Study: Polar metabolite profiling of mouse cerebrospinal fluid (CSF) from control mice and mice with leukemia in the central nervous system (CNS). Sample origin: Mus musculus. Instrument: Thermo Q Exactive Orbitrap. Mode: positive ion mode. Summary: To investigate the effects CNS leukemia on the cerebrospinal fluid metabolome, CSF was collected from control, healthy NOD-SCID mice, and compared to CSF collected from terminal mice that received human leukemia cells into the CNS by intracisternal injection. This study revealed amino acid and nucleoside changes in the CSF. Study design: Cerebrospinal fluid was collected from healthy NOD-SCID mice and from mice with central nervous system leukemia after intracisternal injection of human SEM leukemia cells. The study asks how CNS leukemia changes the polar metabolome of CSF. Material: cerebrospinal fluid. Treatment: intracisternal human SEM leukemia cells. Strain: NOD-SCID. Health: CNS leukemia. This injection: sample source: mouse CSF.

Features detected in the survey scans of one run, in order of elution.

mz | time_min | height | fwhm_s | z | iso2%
576.368 | 1.72 | 1.9e5 | 13 | - | -
713.419 | 1.72 | 1.7e5 | 11 | - | -
567.363 | 1.72 | 1.6e5 | 8 | - | -
879.278 | 1.72 | 1.3e5 | 6 | - | -
599.389 | 1.74 | 1.5e6 | 16 | 1 | -
416.242 | 1.74 | 1.1e6 | 13 | - | -
430.242 | 1.74 | 9.1e5 | 14 | - | -
406.242 | 1.74 | 4.5e5 | 14 | - | -
512.415 | 1.74 | 4.4e5 | 14 | - | -
344.225 | 1.74 | 2.4e5 | 8 | - | -
408.248 | 1.74 | 1.9e5 | 10 | - | -
878.278 | 1.74 | 1.4e5 | 8 | - | -
474.232 | 1.77 | 1.7e6 | 14 | 1 | -
74.095 | 1.77 | 1.2e6 | 13 | - | -
785.306 | 1.77 | 1.1e6 | 13 | 1 | -
362.758 | 1.77 | 8.1e5 | 14 | - | -
335.009 | 1.77 | 7.8e5 | 8 | - | -
312.229 | 1.77 | 6.0e5 | 13 | - | -
468.388 | 1.77 | 5.5e5 | 16 | - | -
449.380 | 1.77 | 5.4e5 | 13 | - | -
643.378 | 1.77 | 5.2e5 | 16 | - | -
135.080 | 1.77 | 4.9e5 | 6 | - | -
449.306 | 1.77 | 4.8e5 | 11 | - | -
393.311 | 1.77 | 4.1e5 | 14 | - | -
277.179 | 1.77 | 3.8e5 | 14 | - | -
421.346 | 1.77 | 3.6e5 | 10 | - | -
456.331 | 1.77 | 3.5e5 | 8 | - | -
482.404 | 1.77 | 2.6e5 | 14 | - | -
262.143 | 1.77 | 2.4e5 | 13 | - | -
105.033 | 1.80 | 2.4e6 | 8 | - | -
462.965 | 1.80 | 2.2e6 | 13 | 1 | 20
564.241 | 1.80 | 1.7e6 | 14 | - | -
465.342 | 1.80 | 1.5e6 | 11 | - | -
164.078 | 1.80 | 1.4e6 | 16 | - | -
768.535 | 1.80 | 1.2e6 | 11 | 1 | -
392.253 | 1.80 | 9.5e5 | 13 | - | -
406.999 | 1.80 | 9.4e5 | 11 | - | -
343.699 | 1.80 | 7.3e5 | 13 | - | -
340.260 | 1.80 | 7.0e5 | 11 | - | -
336.724 | 1.80 | 6.0e5 | 14 | - | -
759.012 | 1.80 | 5.5e5 | 8 | - | -
514.296 | 1.80 | 5.3e5 | 13 | - | -
505.410 | 1.80 | 5.0e5 | 13 | - | -
499.102 | 1.80 | 4.8e5 | 14 | - | -
98.984 | 1.80 | 3.2e5 | 14 | - | -
478.300 | 1.80 | 3.1e5 | 14 | - | -
404.206 | 1.80 | 2.2e5 | 10 | - | -
119.083 | 1.80 | 2.1e5 | 11 | - | -
281.137 | 1.82 | 1.5e6 | 13 | 1 | -
458.233 | 1.82 | 1.2e6 | 13 | - | -
530.071 | 1.82 | 1.2e6 | 14 | 1 | -
275.112 | 1.82 | 1.2e6 | 13 | - | -
866.038 | 1.82 | 1.1e6 | 11 | 1 | -
473.263 | 1.82 | 1.1e6 | 14 | 1 | -
437.192 | 1.82 | 9.6e5 | 11 | - | -
485.268 | 1.82 | 9.3e5 | 13 | - | -
398.240 | 1.82 | 7.9e5 | 9 | - | -
494.937 | 1.82 | 7.3e5 | 11 | - | -
536.211 | 1.82 | 7.1e5 | 13 | - | -
434.311 | 1.82 | 6.8e5 | 8 | - | -
393.258 | 1.82 | 6.5e5 | 14 | - | -
437.311 | 1.82 | 6.5e5 | 13 | - | -
425.009 | 1.82 | 5.9e5 | 9 | - | -
773.491 | 1.82 | 5.4e5 | 8 | - | -
518.274 | 1.82 | 4.8e5 | 9 | - | -
438.971 | 1.82 | 4.7e5 | 11 | - | -
149.065 | 1.82 | 4.7e5 | 6 | - | -
327.007 | 1.82 | 4.6e5 | 11 | - | -
376.174 | 1.82 | 4.4e5 | 11 | - | -
421.287 | 1.82 | 4.3e5 | 11 | - | -
442.336 | 1.82 | 3.9e5 | 10 | - | -
295.117 | 1.82 | 3.3e5 | 8 | - | -
291.252 | 1.82 | 3.1e5 | 13 | - | -
211.109 | 1.82 | 3.1e5 | 11 | - | -
751.510 | 1.82 | 2.7e5 | 8 | - | -
424.362 | 1.82 | 2.7e5 | 11 | - | -
470.367 | 1.82 | 2.2e5 | 8 | - | -
441.206 | 1.85 | 7.1e5 | 11 | - | -
446.216 | 1.85 | 6.3e5 | 11 | - | -
302.170 | 1.85 | 5.9e5 | 9 | - | -
234.076 | 1.85 | 5.1e5 | 17 | - | -
329.004 | 1.85 | 4.5e5 | 9 | - | -
409.280 | 1.85 | 4.4e5 | 13 | - | -
563.245 | 1.85 | 4.2e5 | 14 | - | -
77.038 | 1.85 | 4.2e5 | 8 | - | -
342.176 | 1.85 | 3.1e5 | 6 | - | -
277.200 | 1.85 | 2.8e5 | 8 | - | -
295.189 | 1.85 | 2.8e5 | 8 | - | -
392.263 | 1.85 | 2.2e5 | 16 | - | -
586.376 | 1.88 | 1.9e6 | 17 | - | -
319.226 | 1.88 | 1.7e6 | 8 | 1 | -
382.294 | 1.88 | 1.6e6 | 8 | 1 | 37
434.083 | 1.88 | 1.4e6 | 9 | - | -
474.248 | 1.88 | 1.3e6 | 13 | 1 | -
290.170 | 1.88 | 1.0e6 | 8 | - | -
337.103 | 1.88 | 9.9e5 | 14 | - | -
448.231 | 1.88 | 8.9e5 | 9 | - | -
685.388 | 1.88 | 8.7e5 | 13 | 1 | -
351.179 | 1.88 | 8.5e5 | 6 | - | -
490.305 | 1.88 | 7.8e5 | 14 | - | -
565.244 | 1.88 | 6.1e5 | 13 | - | -
429.190 | 1.88 | 5.5e5 | 11 | - | -
374.203 | 1.88 | 5.4e5 | 10 | - | -
431.205 | 1.88 | 5.1e5 | 8 | - | -
304.174 | 1.88 | 5.0e5 | 11 | - | -
171.138 | 1.88 | 4.9e5 | 10 | - | -
320.169 | 1.88 | 4.6e5 | 8 | - | -
265.179 | 1.88 | 4.6e5 | 10 | - | -
445.051 | 1.88 | 4.4e5 | 9 | - | -
599.352 | 1.88 | 4.4e5 | 11 | - | -
209.117 | 1.88 | 3.7e5 | 6 | - | -
277.236 | 1.88 | 3.6e5 | 8 | - | -
397.200 | 1.88 | 3.3e5 | 13 | - | -
342.263 | 1.88 | 3.1e5 | 9 | - | -
384.273 | 1.88 | 3.0e5 | 13 | - | -
256.263 | 1.88 | 3.0e5 | 6 | - | -
106.037 | 1.88 | 2.8e5 | 8 | - | -
294.263 | 1.88 | 2.7e5 | 6 | - | -
239.127 | 1.90 | 2.5e6 | 9 | - | -
476.263 | 1.90 | 2.4e6 | 11 | 1 | -
343.198 | 1.90 | 1.4e6 | 16 | - | -
254.174 | 1.90 | 7.4e5 | 9 | - | -
218.138 | 1.90 | 7.1e5 | 6 | - | -
395.035 | 1.90 | 6.5e5 | 6 | - | -
376.233 | 1.90 | 5.3e5 | 11 | - | -
302.195 | 1.90 | 5.0e5 | 10 | - | -
310.221 | 1.90 | 4.9e5 | 6 | - | -
797.533 | 1.90 | 4.4e5 | 10 | - | -
314.231 | 1.90 | 4.2e5 | 6 | - | -
322.294 | 1.90 | 3.9e5 | 10 | - | -
297.132 | 1.90 | 3.6e5 | 8 | - | -
340.247 | 1.90 | 3.4e5 | 8 | - | -
255.122 | 1.90 | 3.3e5 | 8 | - | -
300.179 | 1.90 | 3.1e5 | 8 | - | -
228.195 | 1.93 | 2.1e6 | 13 | - | -
192.138 | 1.93 | 2.0e6 | 11 | - | -
300.216 | 1.93 | 1.5e6 | 17 | - | -
308.104 | 1.93 | 1.3e6 | 9 | - | -
202.118 | 1.93 | 1.2e6 | 6 | - | -
191.164 | 1.93 | 1.1e6 | 8 | - | -
400.096 | 1.93 | 9.5e5 | 6 | - | -
75.100 | 1.93 | 9.1e5 | 8 | - | -
270.242 | 1.93 | 9.0e5 | 6 | - | -
373.182 | 1.93 | 8.6e5 | 8 | - | -
158.154 | 1.93 | 7.4e5 | 6 | - | -
567.002 | 1.93 | 6.8e5 | 6 | - | -
209.153 | 1.93 | 6.6e5 | 11 | - | -
113.059 | 1.93 | 5.8e5 | 8 | - | -
274.110 | 1.96 | 2.0e6 | 6 | - | -
365.300 | 1.96 | 1.3e6 | 14 | - | -
378.987 | 1.96 | 1.3e6 | 9 | - | -
379.123 | 1.96 | 6.4e5 | 6 | - | -
674.325 | 1.98 | 1.3e6 | 9 | - | -
126.066 | 1.98 | 5.9e5 | 9 | - | -
72.477 | 1.98 | 5.7e5 | 6 | - | -
252.078 | 2.01 | 2.2e6 | 16 | - | -
210.148 | 2.01 | 1.7e6 | 14 | - | -
153.070 | 2.01 | 1.5e6 | 22 | - | -
141.010 | 2.03 | 2.3e6 | 22 | - | -
154.023 | 2.06 | 1.5e6 | 16 | - | -
298.101 | 2.06 | 1.5e6 | 14 | - | -
144.093 | 2.09 | 1.3e6 | 11 | - | -
616.284 | 2.09 | 1.0e6 | 11 | - | -
116.062 | 2.11 | 2.3e6 | 21 | - | -
193.143 | 2.11 | 1.1e6 | 10 | - | -
291.106 | 2.11 | 1.1e6 | 14 | - | -
91.697 | 2.11 | 9.9e5 | 21 | - | -
327.200 | 2.14 | 2.0e6 | 6 | - | -
213.098 | 2.14 | 1.9e6 | 30 | - | -
248.083 | 2.14 | 1.7e6 | 26 | - | -
167.007 | 2.14 | 1.4e6 | 24 | - | -
638.285 | 2.14 | 1.1e6 | 13 | - | -
168.081 | 2.14 | 1.1e6 | 22 | - | -
328.232 | 2.17 | 2.2e6 | 5 | - | -
129.069 | 2.17 | 2.2e6 | 16 | - | -
238.065 | 2.17 | 1.7e6 | 10 | - | -
227.078 | 2.17 | 1.4e6 | 18 | - | -
305.156 | 2.17 | 1.3e6 | 11 | - | -
256.100 | 2.17 | 1.3e6 | 14 | - | -
207.076 | 2.17 | 1.1e6 | 24 | - | -
137.015 | 2.17 | 9.6e5 | 24 | - | -
129.065 | 2.17 | 8.7e5 | 16 | - | -
398.128 | 2.19 | 2.3e6 | 8 | - | -
224.098 | 2.19 | 2.3e6 | 14 | - | -
167.045 | 2.19 | 2.3e6 | 21 | - | -
223.992 | 2.19 | 2.0e6 | 8 | - | -
486.210 | 2.19 | 1.7e6 | 10 | - | -
284.206 | 2.19 | 1.3e6 | 13 | - | -
317.156 | 2.19 | 1.2e6 | 10 | - | -
179.026 | 2.19 | 1.0e6 | 14 | - | -
341.106 | 2.19 | 1.0e6 | 10 | - | -
199.082 | 2.19 | 8.3e5 | 14 | - | -
204.138 | 2.22 | 1.4e6 | 13 | - | -
154.077 | 2.22 | 1.1e6 | 22 | - | -
169.072 | 2.22 | 1.0e6 | 11 | - | -
138.010 | 2.22 | 7.5e5 | 14 | - | -
372.098 | 2.25 | 2.1e6 | 24 | - | -
224.173 | 2.25 | 2.1e6 | 18 | - | -
305.104 | 2.25 | 2.1e6 | 14 | - | -
231.109 | 2.25 | 1.2e6 | 13 | - | -
